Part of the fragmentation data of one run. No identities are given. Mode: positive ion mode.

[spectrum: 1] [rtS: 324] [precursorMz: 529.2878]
|mz|Intensity|
|---:|---:|
|109.1035|17|
|120.0681|12|
|136.0762|100|
|198.2208|62|
|199.1129|14|
|199.2261|20|
|202.0795|14|
|208.1080|12|
|212.1059|40|
|223.2009|25|
|261.0904|17|
|264.0999|16|
|278.1163|23|
|316.1593|14|
|337.2467|12|
|392.1529|13|
|410.1566|17|
|441.3074|15|

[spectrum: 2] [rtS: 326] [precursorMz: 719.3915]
|mz|Intensity|
|---:|---:|
|136.0761|100|
|198.2204|68|
|205.1921|19|
|212.1052|39|
|223.2047|16|
|250.1173|22|
|261.0851|19|
|278.1126|21|
|299.1313|17|
|328.2486|17|
|332.2146|19|
|512.2583|22|
|512.7627|15|
|520.7781|25|
|521.2767|18|
|635.3787|17|
|652.4028|22|
|653.4092|19|

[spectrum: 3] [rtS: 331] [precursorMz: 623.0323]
|mz|Intensity|
|---:|---:|
|289.9450|6|
|329.9589|5|
|331.9514|12|
|351.9575|9|
|353.9543|5|
|373.9638|5|
|393.9707|20|
|395.9697|5|
|413.9752|12|
|415.9719|13|
|455.9867|23|
|457.9842|5|
|475.9905|23|
|477.9888|39|
|540.0059|100|
|541.0095|12|
|558.0166|28|
|623.0330|95|

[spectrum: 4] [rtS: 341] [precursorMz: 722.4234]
|mz|Intensity|
|---:|---:|
|102.0568|20|
|115.0874|34|
|187.1439|18|
|198.1214|17|
|198.2197|23|
|201.1233|13|
|226.0857|13|
|226.1181|100|
|231.0998|24|
|268.2616|30|
|280.2614|18|
|327.1594|17|
|328.2485|24|
|370.2966|24|
|377.2769|17|
|380.2810|15|
|398.2866|60|
|554.2604|20|

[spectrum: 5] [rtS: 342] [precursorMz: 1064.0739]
|mz|Intensity|
|---:|---:|
|136.0730|17|
|212.1036|10|
|392.1606|12|
|567.2438|11|
|652.4079|24|
|653.4036|15|
|946.5298|11|
|1006.4922|21|
|1007.4941|11|
|1023.5180|26|
|1024.5305|24|
|1040.5507|70|
|1041.5522|28|
|1042.5629|23|
|1052.5416|18|
|1057.5662|100|
|1058.5681|40|
|1059.5741|20|

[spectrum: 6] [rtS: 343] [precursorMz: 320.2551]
|mz|Intensity|
|---:|---:|
|97.9937|3|
|99.0803|2|
|119.0820|2|
|132.0469|3|
|145.1044|2|
|163.0743|3|
|186.0381|2|
|197.0701|3|
|216.1407|2|
|250.1276|3|
|253.8603|2|
|256.2617|11|
|257.2651|3|
|278.1394|2|
|281.1614|2|
|318.2589|5|
|318.3015|10|
|320.2561|100|

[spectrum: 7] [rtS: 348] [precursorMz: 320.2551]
|mz|Intensity|
|---:|---:|
|156.0932|3|
|161.1355|3|
|165.1676|2|
|189.1973|3|
|191.1437|2|
|207.0419|3|
|211.1137|2|
|214.2523|3|
|238.0762|3|
|246.1908|4|
|256.2634|14|
|258.2690|2|
|274.2085|2|
|300.2854|4|
|304.2559|3|
|318.2408|6|
|318.2970|9|
|320.2559|100|

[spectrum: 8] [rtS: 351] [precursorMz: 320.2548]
|mz|Intensity|
|---:|---:|
|107.0855|2|
|123.1218|2|
|156.1105|2|
|161.0950|2|
|190.0870|2|
|199.0898|2|
|205.0434|2|
|207.0607|4|
|209.8819|2|
|224.1295|2|
|256.2599|5|
|272.1624|2|
|273.2168|2|
|304.2000|2|
|306.2469|2|
|318.2377|17|
|318.2955|7|
|320.2531|100|

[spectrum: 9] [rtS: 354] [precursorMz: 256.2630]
|mz|Intensity|
|---:|---:|
|102.0956|5|
|121.0924|5|
|135.9569|6|
|155.1043|9|
|158.1466|7|
|172.1686|5|
|180.1139|8|
|208.1108|6|
|218.1034|5|
|254.2165|6|
|256.2610|100|

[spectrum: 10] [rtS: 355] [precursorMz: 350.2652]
|mz|Intensity|
|---:|---:|
|105.0044|1|
|121.1005|1|
|137.0906|1|
|146.1077|1|
|151.1126|1|
|180.1436|1|
|190.1262|1|
|203.0195|1|
|221.1238|1|
|223.0290|1|
|233.2241|2|
|241.1147|1|
|247.9348|1|
|266.2956|1|
|295.2820|1|
|318.2361|2|
|325.1118|1|
|350.2658|100|

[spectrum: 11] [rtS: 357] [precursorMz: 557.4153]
|mz|Intensity|
|---:|---:|
|106.0513|100|
|109.1005|22|
|123.1163|10|
|155.1097|22|
|156.1333|12|
|172.1342|19|
|173.1152|48|
|174.1161|12|
|263.2404|40|
|304.2607|12|
|318.2372|10|
|324.2491|14|
|326.2303|32|
|327.2294|13|
|344.2367|14|
|350.2708|29|
|368.2784|66|
|369.2771|18|

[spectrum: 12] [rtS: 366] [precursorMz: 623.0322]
|mz|Intensity|
|---:|---:|
|269.9401|5|
|287.9471|5|
|289.9415|6|
|331.9518|15|
|351.9571|11|
|353.9565|5|
|393.9697|27|
|411.9750|4|
|413.9757|14|
|415.9713|18|
|455.9861|21|
|457.9831|7|
|475.9933|27|
|477.9886|37|
|540.0049|100|
|541.0110|11|
|558.0152|34|
|623.0325|93|

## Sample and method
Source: Bacillus subtilis
MS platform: maXis
Sample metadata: strain: EA-CB0015; run type: standard
Study: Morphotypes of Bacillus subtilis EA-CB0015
